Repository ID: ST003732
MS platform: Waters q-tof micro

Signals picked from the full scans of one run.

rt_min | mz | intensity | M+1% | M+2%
1.73 | 266.171 | 6.2e3 | - | -
1.73 | 244.191 | 4.0e3 | 16 | -
1.73 | 173.132 | 2.8e3 | 18 | -
1.73 | 109.101 | 2.3e3 | 9 | -
1.73 | 133.102 | 2.1e3 | - | -
1.73 | 509.377 | 2.0e3 | 19 | -
1.73 | 338.343 | 2.0e3 | - | -
1.73 | 221.175 | 8.0e3 | - | -
1.73 | 198.185 | 2.7e3 | - | -
1.73 | 95.085 | 1.7e3 | - | -
1.73 | 210.185 | 1.4e3 | - | -
1.74 | 220.168 | 2.0e3 | - | -
1.74 | 793.630 | 1.6e3 | - | -
1.76 | 338.341 | 1.9e3 | - | -
1.81 | 510.392 | 2.7e3 | 34 | -
1.82 | 104.107 | 2.0e3 | - | -
1.86 | 384.384 | 3.3e3 | - | -
1.89 | 591.448 | 2.5e3 | - | -
1.95 | 340.393 | 1.6e3 | 20 | -
1.99 | 102.134 | 1.5e3 | - | -
2.00 | 328.320 | 1.5e3 | - | -
2.02 | 401.341 | 2.3e3 | - | -
2.03 | 610.406 | 1.4e3 | - | -
2.05 | 971.567 | 1.8e3 | 57 | -
2.06 | 971.554 | 1.6e3 | - | -
2.12 | 401.340 | 3.4e3 | 42 | -
2.13 | 310.310 | 7.9e3 | - | -
2.20 | 336.326 | 1.6e3 | 35 | -
2.21 | 279.159 | 7.4e3 | 17 | -
2.21 | 319.298 | 1.4e3 | - | -
2.22 | 436.342 | 9.2e3 | 32 | 5
2.22 | 280.161 | 1.4e3 | - | -
2.23 | 71.085 | 1.5e3 | - | -
2.23 | 660.270 | 1.7e3 | - | -
2.23 | 621.311 | 8.3e3 | 52 | 6
2.24 | 666.367 | 3.8e3 | 48 | -
2.24 | 679.362 | 3.0e3 | - | -
2.24 | 659.267 | 4.5e3 | - | -
2.24 | 638.337 | 1.5e3 | 37 | -
2.25 | 643.292 | 2.5e3 | - | -
2.27 | 536.407 | 3.2e3 | 33 | -
2.28 | 129.055 | 5.8e3 | 11 | -
2.29 | 371.315 | 8.4e3 | - | -
2.29 | 416.372 | 3.9e3 | 22 | -
2.29 | 259.191 | 3.3e3 | 14 | -
2.29 | 147.065 | 2.5e3 | - | -
2.29 | 409.271 | 7.6e3 | 24 | -
2.29 | 111.044 | 3.4e3 | - | -
2.29 | 101.059 | 1.7e3 | - | -
2.30 | 1027.591 | 2.5e3 | - | -
2.31 | 1028.592 | 1.4e3 | 65 | -
2.34 | 746.533 | 2.4e3 | 39 | -
2.35 | 622.443 | 1.8e3 | 45 | -
2.40 | 298.310 | 2.3e3 | 25 | -
2.41 | 722.533 | 3.5e3 | - | -
2.41 | 494.361 | 3.2e3 | - | -
2.42 | 723.535 | 1.6e3 | - | -
2.46 | 939.599 | 2.1e3 | - | -
2.46 | 934.640 | 4.0e3 | 77 | -
2.46 | 935.641 | 3.0e3 | - | -
2.47 | 748.548 | 5.7e3 | 40 | 16
2.48 | 799.568 | 1.7e3 | 43 | -
2.50 | 798.562 | 3.2e3 | - | -
2.51 | 368.425 | 9.2e3 | 28 | -
2.54 | 298.308 | 1.8e3 | - | -
2.54 | 734.526 | 2.1e3 | - | -
2.57 | 401.340 | 4.4e3 | 37 | -
2.60 | 774.564 | 3.5e3 | 40 | -
2.63 | 822.481 | 7.6e3 | 59 | 18
2.63 | 823.480 | 3.8e3 | 36 | 12
2.64 | 801.549 | 1.6e3 | - | -
2.68 | 748.545 | 4.1e3 | 59 | -
2.69 | 736.547 | 2.8e3 | 49 | -
2.70 | 748.557 | 1.7e3 | - | -
2.71 | 303.305 | 6.1e3 | 31 | -
2.71 | 312.326 | 1.8e3 | 28 | -
2.71 | 268.264 | 1.6e3 | 17 | -
2.72 | 282.279 | 1.7e3 | - | -
2.72 | 240.231 | 1.6e3 | - | -
2.72 | 750.563 | 1.6e3 | - | -
2.72 | 254.247 | 1.8e3 | - | -
2.72 | 226.215 | 1.5e3 | - | -
2.75 | 762.587 | 1.6e3 | - | -
2.75 | 722.532 | 9.9e3 | 45 | 10
2.76 | 762.566 | 2.7e3 | - | -
2.82 | 776.581 | 1.9e3 | - | -
2.85 | 750.564 | 4.9e3 | 39 | 13
2.85 | 751.562 | 1.9e3 | 35 | -
2.88 | 647.509 | 1.8e3 | - | -
2.89 | 748.550 | 6.9e3 | 42 | -
2.91 | 102.128 | 2.7e3 | 9 | -
2.92 | 650.476 | 8.7e3 | 37 | -
2.94 | 673.530 | 3.2e3 | 57 | 12
2.94 | 684.495 | 2.2e3 | 35 | -
2.96 | 774.562 | 4.0e3 | 46 | -
2.96 | 676.492 | 6.1e3 | 33 | 13
2.96 | 622.481 | 1.6e3 | 45 | -
2.98 | 746.534 | 2.0e3 | 55 | -
2.99 | 852.555 | 2.6e3 | - | -
3.00 | 788.528 | 1.5e3 | 61 | 22
